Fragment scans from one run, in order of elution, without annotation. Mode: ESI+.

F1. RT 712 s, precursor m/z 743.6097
         M/Z    intensity
=========================
     215.171           55
     244.190           48
     293.220           48
     329.242           53
     371.288           68
     389.302           48
     438.845           60
     447.348           55
     467.370           57
     487.377           57
     496.401           58
     525.417           71
     536.911           48
     554.449           52
     554.952           57
     583.483           49
     612.488           64
     679.533           57
     701.367           64
     727.955           48
     737.596           87
     739.853          100

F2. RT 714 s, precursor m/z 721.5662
         M/Z    intensity
=========================
     187.810           27
     228.845           22
     305.900           24
     357.219           22
     380.290           39
     381.287           22
     439.348           34
     447.342           26
     448.357           51
     464.659           24
     467.365           41
     495.889           24
     516.909           32
     612.503           26
     657.542           25
     671.048           31
     678.133           23
     685.302           24
     718.562           40
     718.753           23
     719.062           31
     721.569          100

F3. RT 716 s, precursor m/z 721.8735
         M/Z    intensity
=========================
     276.234           52
     351.289           63
     371.311           62
     377.328           52
     397.015           46
     409.342           62
     438.370           47
     438.877           53
     467.401           42
     468.408           51
     474.730           46
     547.796           43
     553.852           44
     612.542           47
     641.563          100
     670.588           55
     679.588           45
     680.926           47
     685.070           46
     718.610           46
     718.855           45
     719.420           49

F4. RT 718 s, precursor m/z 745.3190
         M/Z    intensity
=========================
     175.165            2
     244.212            3
     248.206            3
     273.245            3
     351.307            2
     380.318            3
     389.323            2
     409.845            3
     438.369            3
     438.869            4
     467.406            2
     467.894            3
     525.968            4
     554.479            3
     554.972            3
     563.481            4
     583.493            2
     641.533            3
     690.595            2
     710.869            3
     740.122            3
     745.318          100

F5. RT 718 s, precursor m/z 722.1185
         M/Z    intensity
=========================
     157.139           32
     163.810           17
     197.151           21
     249.728           20
     313.264           20
     315.247           25
     371.307           22
     389.326           23
     409.350           18
     429.877           19
     496.421           20
     525.461           30
     554.469           24
     603.524           19
     612.529           25
     641.551           20
     685.323           32
     692.605           19
     707.093           27
     718.362           28
     719.625           21
     722.118          100

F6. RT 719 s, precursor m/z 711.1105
         M/Z    intensity
=========================
     102.101           16
     115.098           22
     155.134           14
     186.157           19
     228.863           14
     315.243           13
     371.290           15
     380.323           16
     395.989           13
     409.357           13
     438.952           15
     446.032           13
     447.369           20
     467.401           30
     474.378           13
     526.038           14
     554.474           14
     680.584           14
     696.579           16
     707.860           20
     709.585           15
     711.114          100

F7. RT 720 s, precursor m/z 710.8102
         M/Z    intensity
=========================
     146.116           19
     306.257           16
     313.228           19
     342.260           26
     389.297           17
     433.317           17
     474.047           17
     488.359           16
     496.394           16
     525.415           21
     612.482           16
     670.522           25
     671.044           17
     683.914           17
     691.814           16
     699.574           21
     707.062           17
     707.299           24
     707.561           23
     707.748           16
     707.821           27
     710.806          100

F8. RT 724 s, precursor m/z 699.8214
         M/Z    intensity
=========================
     157.130           14
     158.985           17
     226.986           15
     313.248           18
     366.291           13
     389.309           17
     409.330           17
     410.306           14
     416.000           15
     462.346           14
     468.367           16
     474.389           13
     510.052           13
     525.417           23
     571.792           14
     584.497           20
     613.022           14
     641.527           14
     668.507           13
     696.309           15
     696.820           22
     699.821          100

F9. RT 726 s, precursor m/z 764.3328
         M/Z    intensity
=========================
      89.076           16
     186.153           21
     228.863           19
     290.206           16
     302.254           19
     337.123           16
     380.810           16
     409.842           18
     416.323           18
     438.375           30
     455.065           16
     456.686           20
     458.915           17
     525.472           22
     595.195           16
     612.524           16
     721.620           18
     728.628           20
     730.380           26
     737.639           19
     761.169           18
     764.330          100

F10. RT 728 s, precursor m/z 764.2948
         M/Z    intensity
=========================
     215.171           10
     287.203            8
     351.772           12
     368.958            9
     371.824            8
     389.302            8
     390.307           10
     400.820            8
     467.376           11
     488.173            8
     496.403           10
     590.484            8
     611.588            8
     669.851           10
     710.814           11
     711.122            9
     737.606            8
     745.285           10
     747.844            8
     761.966            9
     762.100            8
     764.291          100

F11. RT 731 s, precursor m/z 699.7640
         M/Z    intensity
=========================
     199.107           25
     247.972           16
     273.208           14
     380.267           25
     400.790           14
     437.301           18
     438.323           16
     449.335           22
     467.343           28
     496.357           18
     525.389           23
     554.408           18
     567.926           15
     575.412           18
     635.092           17
     649.050           14
     663.227           23
     670.526           17
     684.077           17
     696.256           22
     696.509           16
     699.768          100

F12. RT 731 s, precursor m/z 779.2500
         M/Z    intensity
=========================
     117.104           24
     157.139           19
     170.976           18
     273.708           18
     328.249           19
     344.243           22
     380.342           21
     402.285           18
     402.790           34
     431.816           20
     466.834           19
     466.894           20
     583.435           18
     600.428           19
     687.190           22
     720.179           18
     747.280           18
     747.802           19
     748.052           18
     775.823           18
     776.083           18
     779.255          100

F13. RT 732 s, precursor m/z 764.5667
         M/Z    intensity
=========================
     117.096            7
     221.025            5
     225.149            5
     351.244            7
     377.939            5
     401.276            4
     435.321            5
     438.308            5
     460.333            5
     497.353            6
     525.883            5
     554.408            7
     670.012            5
     693.997            4
     701.548            5
     732.518            4
     733.895            4
     747.052            5
     747.272            4
     761.211            5
     761.712            5
     764.571          100

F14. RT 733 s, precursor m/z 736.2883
         M/Z    intensity
=========================
     157.113           17
     302.725           15
     322.305           17
     351.251           24
     373.255           18
     380.272           25
     380.771           21
     396.286           15
     409.964           19
     447.316           26
     467.337           17
     554.401           22
     588.476           16
     612.437           23
     683.494           15
     688.530           17
     694.007           15
     699.774           15
     700.243           19
     700.537           17
     733.079           15
     736.292          100

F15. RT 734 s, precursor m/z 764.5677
         M/Z    intensity
=========================
     177.132            4
     373.250            5
     379.760            4
     409.784            5
     438.308            5
     467.332            9
     496.356            7
     496.854           11
     505.367            5
     525.876            6
     563.408            5
     583.426            6
     583.928            7
     603.444            6
     679.495            5
     699.530            5
     710.519            4
     738.553            4
     747.782            5
     748.304            6
     760.814            4
     764.570          100

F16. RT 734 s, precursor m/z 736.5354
         M/Z    intensity
=========================
     129.080           19
     186.134           16
     195.163           16
     247.838           26
     248.176           18
     313.230           17
     319.223           17
     377.264           18
     408.338           18
     409.289           49
     429.301           24
     464.675           18
     474.002           18
     496.855           19
     510.877           18
     554.399           27
     583.928           18
     641.485           17
     642.472           18
     671.489           22
     706.545           18
     736.532          100

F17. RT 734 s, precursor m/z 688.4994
         M/Z    intensity
=========================
     146.101           26
     215.158           26
     371.259           38
     373.268           25
     380.260           39
     409.302           38
     438.309           42
     453.981           25
     467.342           25
     496.358           38
     505.372           29
     516.387           25
     518.367           27
     545.388           36
     554.401           39
     554.897           30
     561.395           34
     610.114           25
     670.495           28
     685.242           50
     685.492           91
     688.505          100

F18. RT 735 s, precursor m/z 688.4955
         M/Z    intensity
=========================
     344.728           34
     351.241           35
     351.735           51
     390.943           63
     396.947           35
     409.791           44
     437.317           47
     438.804           51
     447.325           49
     448.321           44
     512.840           38
     532.702           35
     551.391           35
     551.629           44
     583.412           40
     601.441           39
     612.945           41
     685.258           57
     685.487           59
     685.750          100
     685.993           38
     688.494           95

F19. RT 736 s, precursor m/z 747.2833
         M/Z    intensity
=========================
     195.023           67
     207.035           38
     278.695           39
     307.197           36
     380.764           59
     395.938           38
     400.287           36
     409.283          100
     428.298           35
     437.314           42
     437.830           36
     438.806           57
     467.824           91
     487.394           41
     563.411           68
     700.199           36
     714.119           46
     733.269           36
     744.538           46
     745.057           40
     745.205           38
     747.285          100

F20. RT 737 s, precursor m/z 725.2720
         M/Z    intensity
=========================
      80.059           10
     146.105           10
     175.146           22
     188.117           10
     293.723           10
     332.233           14
     389.267           12
     409.783           12
     467.837           18
     505.365           11
     512.014           11
     525.376           12
     533.379           11
     547.385           14
     594.434           10
     612.478           11
     613.438           11
     688.489           12
     689.230           10
     721.961           10
     722.499           10
     725.273          100

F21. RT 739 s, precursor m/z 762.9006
         M/Z    intensity
=========================
     117.093           43
     158.119           35
     215.157           38
     273.707           32
     380.265           73
     380.762           43
     389.191           30
     409.792           47
     438.308          100
     438.801           33
     447.310           49
     467.825           74
     525.299           31
     525.372           30
     525.867           43
     536.475           30
     554.393           69
     554.895           48
     621.445           37
     641.964           39
     725.511           31
     729.000           33

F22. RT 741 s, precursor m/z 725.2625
         M/Z    intensity
=========================
     186.129           19
     233.179           16
     331.216           19
     350.237           16
     380.254           25
     387.256           15
     404.777           17
     467.320           22
     469.398           15
     496.840           15
     508.329           16
     525.861           27
     526.388           15
     554.894           18
     583.905           16
     691.987           24
     710.741           16
     721.747           19
     722.239           22
     722.518           18
     722.753           19
     725.265          100

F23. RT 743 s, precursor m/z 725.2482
         M/Z    intensity
=========================
     342.225           12
     389.263           18
     400.779            9
     429.288           12
     436.121            9
     438.296           18
     445.957            9
     446.789           13
     495.833           11
     505.344           10
     507.347            9
     508.032           10
     525.861           12
     554.379           14
     576.396            9
     583.398           20
     681.795           11
     712.685           10
     712.881           10
     721.489           14
     721.763           10
     725.247          100

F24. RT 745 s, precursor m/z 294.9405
         M/Z    intensity
=========================
      85.990           11
     105.076           12
     115.965          100
     116.970           11
     117.959           44
     118.966           16
     119.866           11
     119.955           22
     123.041           11
     126.968           10
     133.977           25
     135.969           11
     152.112            9
     158.967           18
     167.111           10
     170.186            9
     175.062           10
     188.081           14
     199.117           12
     229.958           13
     233.952           11
     247.966           12

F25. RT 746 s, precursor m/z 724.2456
         M/Z    intensity
=========================
     313.199           82
     380.245           87
     389.253           58
     400.262           55
     409.267           53
     409.772           81
     415.952           70
     447.292           50
     467.302           56
     525.351           66
     554.371           58
     554.886           46
     621.429           50
     688.702           61
     688.971           77
     700.461           50
     721.484           63
     721.669           48
     721.732           47
     721.993           84
     722.504           69
     724.255          100

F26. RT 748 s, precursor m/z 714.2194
         M/Z    intensity
=========================
     117.086           31
     264.170           17
     409.262           21
     438.773           17
     467.306           19
     506.983           18
     525.323           22
     583.893           18
     596.079           20
     598.888           17
     641.431           19
     670.934           19
     679.451           19
     699.563           19
     705.507           19
     710.490           28
     710.730           19
     711.216           21
     711.411           17
     711.443           24
     712.649           28
     714.219          100

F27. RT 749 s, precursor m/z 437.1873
         M/Z    intensity
=========================
     123.080           16
     148.979           12
     160.012           12
     162.993           14
     163.034           12
     177.084           15
     177.985           11
     209.874           12
     217.118           16
     223.158           11
     255.053           14
     255.127           20
     299.232           16
     300.189           12
     327.219           24
     365.158           12
     367.201           15
     373.225           17
     375.241           12
     389.173           13
     397.194           13
     437.186          100

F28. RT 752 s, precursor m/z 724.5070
         M/Z    intensity
=========================
     102.072           27
     188.103           27
     267.176           50
     397.279           33
     409.272           66
     438.297           42
     447.308           50
     492.673           27
     504.335           28
     505.346           30
     525.859           31
     541.151           28
     542.725           29
     566.043           28
     583.398           34
     612.416           34
     677.078           29
     721.480          100
     721.745           40
     722.239           32
     722.483           29
     722.747           61

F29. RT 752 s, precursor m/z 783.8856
         M/Z    intensity
=========================
      90.976           19
     149.094           14
     157.112           17
     247.835           14
     255.162           16
     351.747           13
     408.242           14
     438.296           17
     448.287           14
     467.316           21
     478.315           19
     479.328           14
     487.339           20
     512.679           16
     525.364           23
     590.411           14
     641.741           15
     641.962           17
     736.765           16
     747.514           17
     759.876           15
     783.888          100

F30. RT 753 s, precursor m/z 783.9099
         M/Z    intensity
=========================
     313.210           14
     322.216           10
     342.235           10
     371.267            9
     389.256           10
     409.280            9
     410.288            9
     438.824           13
     447.309           16
     467.340           11
     467.830           11
     496.347           15
     498.367            9
     525.366            9
     556.909           10
     620.933            9
     714.523           10
     720.507            9
     742.791           10
     749.056           10
     750.799            9
     783.904          100

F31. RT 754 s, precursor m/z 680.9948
         M/Z    intensity
=========================
     158.969           42
     179.005           28
     293.705           31
     313.703           26
     343.240           27
     366.919           27
     380.264           30
     389.269           32
     417.275           29
     438.338           27
     467.348           30
     487.342           31
     496.848           31
     575.737           28
     612.432           42
     641.975           29
     677.733           45
     677.975           76
     678.229           76
     678.471           39
     678.749           26
     680.992          100

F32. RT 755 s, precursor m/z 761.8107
         M/Z    intensity
=========================
     175.123           14
     264.188           17
     351.749           16
     377.269           14
     409.293           20
     429.317           15
     467.832           16
     474.350           16
     525.899           25
     554.408           19
     582.419           20
     583.435           26
     612.441           14
     612.952           18
     635.943           14
     722.015           14
     725.052           17
     725.416           16
     728.340           15
     740.881           17
     758.798           15
     761.811          100

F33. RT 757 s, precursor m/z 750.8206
         M/Z    intensity
=========================
     117.102           24
     131.097           13
     228.844           14
     246.180           15
     302.736           14
     322.234           19
     389.283           15
     409.306           31
     421.311           18
     438.331           38
     455.016           14
     467.345           16
     496.872           14
     525.902           16
     534.885           16
     554.420           22
     714.037           20
     714.316           40
     714.787           18
     723.057           14
     747.075           20
     750.827          100

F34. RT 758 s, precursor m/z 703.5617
         M/Z    intensity
=========================
     267.218           17
     343.271           21
     409.317           24
     429.331           20
     435.337           20
     438.343           23
     447.353           19
     467.358           27
     497.374           16
     525.410           22
     525.912           23
     554.931           20
     620.825           16
     640.375           19
     642.013           19
     666.767           18
     670.534           24
     676.711           16
     679.556           18
     699.797           17
     701.183           17
     703.557          100

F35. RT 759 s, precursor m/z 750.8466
         M/Z    intensity
=========================
     166.110           17
     206.148           15
     267.208           15
     293.222           14
     342.281           15
     389.300           28
     435.677           23
     438.849           18
     496.900           17
     525.419           21
     525.924           23
     583.462           20
     642.006           14
     707.652           14
     714.326           32
     736.331           23
     746.161           16
     747.336           29
     747.547           17
     747.600           18
     747.837           21
     750.840          100

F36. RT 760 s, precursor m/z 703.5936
         M/Z    intensity
=========================
      90.995           19
     244.206           19
     313.257           20
     380.781           19
     409.340           25
     447.381           26
     496.414           28
     496.918           23
     506.434           22
     525.430           33
     554.465           27
     564.470           23
     583.499           22
     613.529           22
     641.553           23
     662.691           20
     683.259           22
     699.587           19
     700.088           39
     701.226           22
     701.779           21
     703.591          100

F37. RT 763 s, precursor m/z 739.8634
         M/Z    intensity
=========================
     199.009           19
     302.257           18
     331.268           18
     380.353           21
     389.301           20
     396.985           17
     397.325           20
     416.346           17
     429.340           18
     436.385           17
     438.856           20
     467.375           24
     525.430           20
     545.450           19
     642.035           24
     662.080           17
     671.070           21
     704.106           17
     736.373           18
     736.594           23
     737.344           39
     739.863          100

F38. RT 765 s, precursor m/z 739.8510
         M/Z    intensity
=========================
     100.097           16
     124.101           25
     163.020           16
     215.172           15
     313.244           15
     371.303           18
     380.300           18
     409.317           23
     467.875           21
     487.386           19
     496.394           18
     505.411           15
     554.959           21
     563.454           24
     612.498           15
     641.521           16
     642.511           17
     695.396           17
     707.926           16
     736.347           30
     736.603           18
     739.852          100

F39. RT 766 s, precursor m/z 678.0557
         M/Z    intensity
=========================
     103.092           19
     133.105           18
     215.175           24
     309.220           16
     371.281           28
     380.807           18
     381.307           18
     395.304           15
     409.319           15
     416.665           19
     430.693           18
     431.350           17
     495.388           15
     540.930           16
     543.142           16
     591.135           16
     612.511           22
     630.312           16
     633.986           19
     641.783           17
     675.567           17
     678.054          100

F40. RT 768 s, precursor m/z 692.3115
         M/Z    intensity
=========================
     157.144           22
     239.186           14
     264.710           14
     283.732           16
     377.294           14
     380.293           18
     409.813           25
     429.330           15
     454.694           15
     467.355           16
     471.360           14
     489.395           15
     554.444           23
     555.445           16
     642.025           17
     677.550           14
     685.887           15
     688.809           19
     688.962           17
     689.065           33
     689.575           16
     692.315          100

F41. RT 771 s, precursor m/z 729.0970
         M/Z    intensity
=========================
     157.125           18
     284.227           18
     438.362           27
     438.861           19
     468.034           18
     496.409           20
     496.899           19
     505.406           23
     514.919           18
     525.431           24
     554.459           22
     554.968           18
     563.454           23
     685.954           20
     692.590           30
     695.065           18
     714.330           18
     720.110           18
     725.354           27
     727.105           24
     727.507           18
     729.100          100

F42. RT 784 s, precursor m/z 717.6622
         M/Z    intensity
=========================
     175.124           18
     194.080           18
     194.987           27
     215.143           18
     379.191           20
     379.226           18
     467.254           46
     475.187           20
     491.933           21
     493.932           19
     526.805           21
     699.906           19
     702.888           22
     703.147           20
     708.877           21
     713.914           20
     714.154           29
     714.406           47
     714.535           18
     714.669           26
     714.913           25
     717.661          100

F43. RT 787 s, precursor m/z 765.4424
         M/Z    intensity
=========================
      62.001           20
     124.127           21
     244.138           18
     288.122           20
     306.178           21
     358.192           19
     380.717           42
     409.226           21
     409.893           18
     438.240           25
     445.248           29
     496.286           29
     525.297           29
     554.310           26
     630.248           22
     641.372           19
     673.986           18
     728.430           22
     733.164           19
     758.882           24
     762.753           19
     765.434          100

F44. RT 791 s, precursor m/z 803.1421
         M/Z    intensity
=========================
     109.087           15
     244.147           14
     350.686           14
     380.920           13
     429.244           15
     467.269           17
     467.762           19
     468.258           15
     513.260           17
     583.356           16
     604.844           15
     611.000           13
     612.873           15
     753.687           13
     753.982           16
     754.422           14
     769.778           15
     771.864           14
     790.957           14
     800.951           14
     801.216           14
     803.142          100

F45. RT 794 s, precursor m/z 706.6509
         M/Z    intensity
=========================
     133.068           43
     162.993           37
     220.974           31
     371.145           31
     380.710           37
     437.147           35
     449.248           32
     473.931           33
     512.948           36
     613.344           34
     637.101           35
     670.882           47
     692.645           36
     699.468           45
     702.431           38
     703.140           88
     703.394           51
     703.638           65
     703.887           41
     704.134           42
     704.551           38
     706.643          100

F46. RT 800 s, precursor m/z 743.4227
         M/Z    intensity
=========================
      81.064           31
     165.016           32
     175.110           33
     177.103           33
     230.126           33
     248.139           34
     316.192           31
     337.932           37
     396.878           35
     435.236           61
     458.259           33
     459.259           32
     554.326           82
     641.373           33
     682.062           34
     710.397           34
     739.653           33
     739.698           34
     740.169           34
     740.928           36
     741.375           31
     743.432          100

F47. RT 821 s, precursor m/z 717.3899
         M/Z    intensity
=========================
     147.020           27
     324.158           28
     347.842           32
     371.188           39
     372.848           27
     377.194           30
     377.866           28
     380.188           28
     409.211           58
     409.724           29
     411.876           27
     415.883           27
     438.744           33
     456.729           27
     554.328           27
     583.317           42
     619.324           27
     641.859           27
     658.347           27
     684.101           27
     715.377           31
     717.384          100

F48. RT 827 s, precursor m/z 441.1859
         M/Z    intensity
=========================
     127.963           17
     140.057           16
     141.057           15
     148.071           13
     159.071           13
     197.030           13
     213.023           13
     215.021           14
     270.108           15
     273.083           12
     281.070           13
     289.078           13
     325.186           23
     327.203          100
     327.252           16
     328.209           21
     331.294           14
     369.242           12
     373.202           37
     373.271           14
     401.165           13
     410.249           12

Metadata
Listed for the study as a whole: Staphylococcus aureus, Staphylococcus haemolyticus, Acinetobacter pittii, Pantoea conspicua
Mass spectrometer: maXis
Run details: material: bacterial isolate extract; extract: 50% methanol; method: C18 reversed phase, positive mode, maXis Impact
Study: Metabolome vs Metagenome Project
